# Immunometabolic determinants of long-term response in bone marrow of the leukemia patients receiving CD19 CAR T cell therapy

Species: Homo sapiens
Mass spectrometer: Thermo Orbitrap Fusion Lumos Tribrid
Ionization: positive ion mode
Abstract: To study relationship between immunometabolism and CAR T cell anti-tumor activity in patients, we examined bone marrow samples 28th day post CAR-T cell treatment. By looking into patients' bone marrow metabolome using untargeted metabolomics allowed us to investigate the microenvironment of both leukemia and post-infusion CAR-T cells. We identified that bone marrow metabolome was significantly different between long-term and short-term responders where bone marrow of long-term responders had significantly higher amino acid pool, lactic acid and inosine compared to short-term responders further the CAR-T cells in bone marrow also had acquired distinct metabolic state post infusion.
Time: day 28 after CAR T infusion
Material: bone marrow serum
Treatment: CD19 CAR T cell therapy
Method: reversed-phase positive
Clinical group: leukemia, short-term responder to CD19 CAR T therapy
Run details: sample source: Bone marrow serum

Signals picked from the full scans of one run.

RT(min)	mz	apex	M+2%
1.43	116.0706	1.1e6	-
1.43	181.0530	1.0e6	-
1.43	358.0004	8.7e5	-
1.44	267.0588	2.7e6	-
1.44	354.0412	2.7e6	-
1.44	335.0193	2.6e6	-
1.44	336.0186	2.3e6	-
1.44	673.0225	2.1e6	23
1.44	682.0169	1.5e6	21
1.44	125.9862	1.1e6	-
1.44	189.1234	1.1e6	-
1.44	293.0253	9.5e5	-
1.44	690.0479	9.1e5	-
1.44	358.9965	6.6e6	7
1.44	148.0968	5.2e6	-
1.44	245.0769	3.6e6	-
1.44	209.0556	1.7e6	-
1.44	695.0042	1.1e6	-
1.44	174.1489	1.1e6	-
1.44	155.0451	9.5e5	-
1.45	434.9916	1.1e6	-
1.45	158.0028	1.1e6	-
1.45	707.0274	9.4e5	24
1.45	703.9990	8.8e5	-
1.46	156.0766	3.1e6	-
1.46	139.9821	2.4e6	-
1.46	393.0020	2.2e6	-
1.47	192.0325	1.6e6	-
1.47	145.0495	9.7e5	-
1.47	269.0742	8.7e5	-
1.48	144.1018	4.6e6	-
1.48	191.0175	3.1e6	-
1.48	527.0245	1.2e6	-
1.48	503.0475	1.2e6	-
1.48	375.0105	1.1e6	-
1.48	514.0371	1.0e6	-
1.48	268.9604	1.0e6	-
1.49	157.0971	5.5e6	-
1.49	494.9755	4.0e6	-
1.49	337.0634	4.0e6	-
1.49	495.2262	3.7e6	-
1.49	252.1681	3.5e6	-
1.49	224.1733	3.1e6	-
1.49	158.1175	3.1e6	-
1.49	104.0528	2.8e6	-
1.49	396.1817	2.7e6	-
1.49	170.0324	2.6e6	-
1.49	185.0305	2.1e6	-
1.49	166.0723	1.9e6	-
1.49	390.9831	1.7e6	-
1.49	396.3824	1.7e6	-
1.49	282.1196	1.5e6	-
1.49	269.1725	1.5e6	-
1.49	310.1715	1.5e6	-
1.49	673.0709	1.4e6	-
1.49	287.1833	1.4e6	-
1.49	504.0473	1.2e6	-
1.49	244.1180	1.1e6	-
1.49	396.5831	1.1e6	-
1.49	677.2371	1.1e6	-
1.49	146.0270	1.0e6	-
1.49	141.0406	9.4e5	-
1.49	1153.3863	9.3e5	-
1.49	359.0456	9.0e5	-
1.50	159.0277	1.8e6	-
1.51	315.0193	3.8e6	-
1.51	205.0286	1.8e6	-
1.51	158.1539	1.0e6	-
1.51	242.9980	9.8e5	-
1.51	174.9914	9.7e5	-
1.51	370.0240	9.1e5	-
1.52	141.9585	4.0e6	-
1.52	170.9767	1.5e6	-
1.52	125.9862	1.4e6	-
1.52	369.0247	1.1e6	-
1.55	292.0056	1.9e6	-
1.55	268.2455	1.4e6	-
1.55	132.0655	1.4e6	-
1.55	577.0306	9.8e5	-
1.56	533.0667	5.4e6	8
1.56	555.0485	3.4e6	10
1.56	132.0370	3.2e6	-
1.56	179.0489	3.2e6	-
1.56	447.0303	3.2e6	15
1.56	141.0151	3.1e6	-
1.56	131.0307	3.1e6	-
1.56	197.0594	2.9e6	-
1.56	437.0283	2.9e6	-
1.56	417.0697	2.4e6	-
1.56	216.0329	2.4e6	-
1.56	241.0234	1.9e6	-
1.56	314.0591	1.6e6	-
1.56	431.0584	1.5e6	14
1.56	160.0319	1.4e6	-
1.56	550.0933	1.2e6	-
1.56	130.0245	1.2e6	-
1.56	402.0333	1.0e6	-
1.56	133.0433	9.7e5	-
1.56	235.0154	9.5e5	-
1.56	147.5253	9.5e5	-
1.57	210.0608	3.5e6	-
1.57	446.0231	2.8e6	-
1.57	415.0938	2.5e6	-
1.57	129.0181	2.1e6	-
1.57	151.0539	1.9e6	-
1.57	218.0352	1.6e6	-
1.57	443.0052	1.5e6	11
1.57	139.0026	1.4e6	-
1.57	529.0412	1.2e6	-
1.57	312.0466	9.1e5	-
1.58	433.0029	1.4e6	-
1.58	413.0448	1.3e6	-
1.58	441.9979	1.1e6	-
1.58	411.0685	9.4e5	-
1.60	278.6455	2.1e6	-
1.60	231.0630	6.2e6	-
1.60	287.6511	3.8e6	-
1.60	253.0447	2.5e6	-
1.60	524.4842	1.5e6	-
1.60	512.8434	1.0e6	-
1.60	513.0438	1.0e6	-
1.60	574.2942	9.3e5	-
1.60	513.2444	8.9e5	-
1.61	523.9828	5.6e6	-
1.61	523.7322	4.9e6	-
1.61	263.1102	2.0e6	-
1.61	541.4916	1.2e6	-
1.61	123.0804	1.1e6	-
1.61	510.0525	9.1e5	-
1.62	241.1548	1.8e6	-
1.62	469.1057	1.5e6	-
1.63	141.9586	2.8e6	-
1.63	113.9636	2.3e6	-
1.63	202.1186	2.2e6	-
1.63	129.0521	1.9e6	-
1.63	130.0079	9.6e5	-
1.63	137.9868	9.3e5	-
1.64	194.1176	1.1e6	-
1.64	248.1493	1.0e6	-
1.64	200.1281	1.0e6	-
1.65	113.0345	3.0e6	-
1.65	137.0595	1.2e6	-
1.65	192.0689	8.8e5	-
1.66	121.0648	2.1e6	-
1.66	204.0631	1.8e6	-
1.66	118.0651	1.5e6	-
1.66	527.0834	1.3e6	-
1.66	518.0885	1.1e6	-
1.66	552.0941	9.8e5	-
1.67	288.1895	2.4e6	-
1.67	263.1102	1.7e6	-
1.67	344.1341	1.0e6	-
1.68	118.0862	1.1e6	-
1.69	201.0441	3.1e6	-
1.69	250.9891	2.0e6	-
1.69	359.1983	1.2e6	-
1.69	489.0481	1.2e6	-
1.69	137.9868	9.7e5	-
1.70	239.8014	1.4e6	-
1.70	217.1048	1.1e6	-
1.72	231.0630	3.9e6	-
1.72	200.1282	1.4e6	-
1.72	253.0448	1.1e6	-
1.73	113.9636	2.9e6	-
1.73	116.9661	1.4e6	-
1.73	138.9860	1.4e6	-
1.73	130.0079	1.3e6	-
1.73	140.9820	1.1e6	-
1.74	137.9869	1.4e6	-
1.74	261.0653	9.4e5	-
1.75	344.0589	8.8e5	-
1.76	322.0770	1.8e6	-
1.77	171.1128	3.0e6	-
1.80	247.1289	1.6e6	-
1.80	196.1783	1.2e6	-
1.81	283.0577	5.0e6	-
1.81	202.9968	2.3e6	-
1.81	405.1095	1.8e6	-
1.81	202.0325	1.7e6	-
1.81	299.0302	1.5e6	9
1.81	218.0050	1.4e6	13
1.81	267.0802	1.3e6	14
1.81	420.0741	1.3e6	-
1.81	316.0329	1.2e6	-
1.81	287.0796	9.8e5	-
1.81	222.9840	9.4e5	-
1.81	167.0229	9.2e5	-
1.84	140.9820	1.3e6	-
1.87	130.0079	1.1e6	-
1.88	133.1051	4.8e6	-
1.90	137.9869	1.8e6	-
1.92	190.9931	1.1e6	-
1.93	125.9862	1.3e6	-
1.94	138.9860	1.8e6	-
1.94	140.9820	1.5e6	-
1.94	130.0079	1.2e6	-
1.94	128.9507	8.9e5	-
1.99	182.9852	9.2e5	-
2.01	262.0380	1.4e6	-
2.01	130.0080	1.2e6	-
2.02	240.0729	9.0e5	-
2.03	226.0937	4.8e6	-
2.03	184.9925	9.3e5	-
2.04	152.0567	3.7e6	-
2.07	154.0838	9.7e5	-
2.12	140.9819	1.5e6	-
2.12	130.0080	1.1e6	-
2.13	167.1630	2.9e6	-
2.17	138.9860	1.9e6	-
2.17	130.0079	1.3e6	-
2.18	140.9820	1.8e6	-
2.18	125.9862	1.4e6	-
2.19	126.1364	2.1e6	-
2.23	218.1388	7.0e6	-
2.24	138.9860	2.1e6	-
2.27	184.9925	1.3e6	-
2.34	125.9862	1.4e6	-
2.38	132.1019	1.7e6	-
2.39	137.9869	2.5e6	-
2.39	125.9862	1.5e6	-
2.39	130.0079	1.4e6	-
2.39	294.1551	1.2e6	-
2.40	141.9586	4.7e6	-
2.40	140.9820	1.9e6	-
2.40	276.1442	1.1e6	-
2.45	113.9636	2.5e6	-
2.45	154.0498	1.6e6	-
2.53	125.9862	1.7e6	-
2.53	130.0079	1.4e6	-
2.55	138.9860	2.3e6	-
2.60	184.9925	2.5e6	-
2.60	125.9862	1.6e6	-
2.61	128.9507	1.2e6	-
2.74	130.0079	1.3e6	-
2.74	128.9507	1.0e6	-
2.78	125.9862	1.6e6	-
2.79	140.9820	2.0e6	-
2.82	262.1650	1.3e6	-
2.83	125.9862	1.5e6	-
2.86	113.9637	2.3e6	-
2.87	128.9507	1.1e6	-
2.88	125.9862	1.7e6	-
2.91	140.9820	2.0e6	-
2.95	138.9861	2.4e6	-
2.96	130.0079	1.4e6	-
3.00	141.9586	4.4e6	-
3.00	140.9820	2.1e6	-
3.06	125.9862	1.6e6	-
3.11	140.9819	2.0e6	-
3.16	125.9862	1.7e6	-
3.16	130.0079	1.4e6	-
3.17	140.9820	2.1e6	-
3.18	113.9637	2.1e6	-
3.20	125.9862	1.6e6	-
3.24	125.9862	1.6e6	-
3.25	138.9861	2.5e6	-
3.26	116.9662	5.3e6	-
3.30	125.9862	1.7e6	-
3.35	141.9586	4.1e6	-
3.35	140.9820	2.0e6	-
3.38	137.9869	2.7e6	4
3.38	125.9862	1.8e6	-
3.38	130.0079	1.3e6	-
3.42	116.9663	5.5e6	-
3.42	130.0079	1.3e6	-
3.43	140.9820	2.0e6	-
3.48	151.0965	1.5e6	-
3.49	173.0785	2.1e6	-
3.52	137.9869	2.5e6	-
3.60	125.9862	1.6e6	-
3.61	128.9507	1.0e6	-
3.65	209.0921	6.9e6	-
3.65	192.0656	2.7e6	-
3.65	136.0757	9.0e5	-
3.66	116.9662	6.4e6	-
3.68	152.0706	5.5e6	-
3.68	345.1292	1.3e6	-
3.68	328.1028	1.2e6	-
3.69	350.0847	9.2e5	-
3.72	130.0079	1.3e6	-
3.72	128.9507	1.0e6	-
3.75	125.9862	1.7e6	-
3.78	140.9820	2.0e6	-
3.80	116.9661	6.6e6	-
3.81	140.9820	2.0e6	-
3.81	125.9862	1.6e6	-
3.84	128.9507	9.3e5	-
3.87	367.1501	1.1e6	-
3.88	138.9860	2.2e6	92
3.88	125.9862	1.7e6	-
3.88	130.0079	1.2e6	-
3.91	153.1274	9.2e5	-
3.97	128.9507	9.0e5	-
4.04	140.9820	2.0e6	-
4.06	126.9505	8.8e5	-
4.07	138.9860	2.5e6	-
4.07	125.9862	1.8e6	-
4.07	130.0079	1.3e6	-
4.09	128.9507	1.0e6	-
4.09	126.9505	8.9e5	-
4.14	137.9868	2.2e6	-
4.15	140.9820	1.8e6	-
4.15	357.0672	1.3e6	-
4.15	126.1364	1.2e6	-
4.17	150.0631	2.1e6	-
4.17	189.0716	1.7e6	-
4.17	104.0575	1.3e6	-
4.17	114.9711	1.0e6	-
4.17	135.9453	9.7e5	-
4.18	188.0683	1.2e6	-
4.18	297.0827	1.0e6	-
4.20	132.0525	3.0e6	-
4.20	131.0491	2.0e6	-
4.20	149.0597	1.5e6	-
4.20	108.0525	1.1e6	-
4.21	167.0961	2.9e6	-
4.21	167.0933	2.4e6	-
4.21	166.0903	1.6e6	-
4.21	374.0989	9.3e5	-
4.21	153.1274	8.7e5	-
4.23	125.9862	1.8e6	-
4.25	126.9505	8.8e5	-
4.27	130.0079	1.2e6	-
4.27	135.9453	1.0e6	-
4.30	125.9862	1.7e6	-
4.31	141.9586	3.6e6	-
4.31	130.0079	1.1e6	-
4.32	138.9860	2.3e6	-
4.33	126.9505	9.2e5	-
4.35	140.9820	1.8e6	-
4.35	135.9453	1.1e6	-
4.36	372.1017	6.4e6	-
4.36	223.0638	1.8e6	-
4.43	135.9453	1.0e6	-
4.45	126.9505	1.0e6	-
4.46	141.9586	3.6e6	-
4.46	140.9820	1.8e6	-
4.46	114.9710	9.7e5	-
4.47	125.9862	1.6e6	-
4.49	125.9862	1.7e6	-
4.52	130.0079	1.1e6	-
4.56	121.0841	1.4e6	-
4.57	135.9453	1.0e6	-
4.57	194.9435	9.7e5	-
4.59	125.9862	1.8e6	-
4.65	130.0079	1.0e6	-
4.65	135.9453	9.5e5	-
4.67	126.9505	1.0e6	-
4.68	144.9611	1.8e6	-
4.68	135.9453	1.0e6	-
4.68	204.9279	9.7e5	-
4.68	153.1274	9.2e5	-
4.69	138.9860	2.4e6	-
4.69	125.9862	1.6e6	-
4.69	130.0079	1.0e6	-
4.70	140.9820	1.9e6	-
4.73	121.0841	1.0e6	-
4.75	373.0985	3.8e6	-
4.82	125.9862	1.8e6	-
4.87	116.9663	6.2e6	-
4.87	141.9585	3.5e6	-
4.87	130.0079	1.2e6	-
4.88	140.9820	2.5e6	-
4.93	126.1364	1.1e6	-
4.98	275.0891	4.5e6	2
5.00	241.0699	2.5e6	-
5.04	141.9586	2.8e6	-
5.04	140.9820	2.6e6	-
5.05	158.9613	5.7e6	-
5.05	167.9770	4.5e6	-
5.05	137.9869	3.2e6	-
5.05	138.9861	3.1e6	-
5.05	194.1176	9.5e5	-
5.06	113.9637	2.0e6	-
5.06	130.0079	1.4e6	-
5.07	126.1364	1.1e6	-
5.10	217.9596	1.5e6	-
5.10	128.9507	1.2e6	-
5.11	533.0582	5.6e6	-
5.11	532.6572	5.4e6	-
5.11	533.2587	2.6e6	-
5.11	665.8200	1.6e6	-
5.11	243.0547	1.3e6	8
5.11	533.4590	1.2e6	-
5.11	665.5695	9.6e5	-
5.13	130.0079	1.4e6	-
5.13	461.3844	1.0e6	-
5.13	461.2172	9.6e5	-
5.13	553.2590	9.0e5	-
5.14	126.1364	1.0e6	-
5.16	151.0614	1.4e6	-
5.18	460.2042	5.3e6	-
5.18	575.0033	2.4e6	-
5.18	460.4047	2.0e6	-
5.18	765.3327	1.3e6	-
5.18	383.1704	1.1e6	-
5.18	383.3374	1.1e6	-
5.18	295.1291	1.0e6	-
5.19	329.1426	9.7e5	-
5.20	130.0079	1.3e6	-
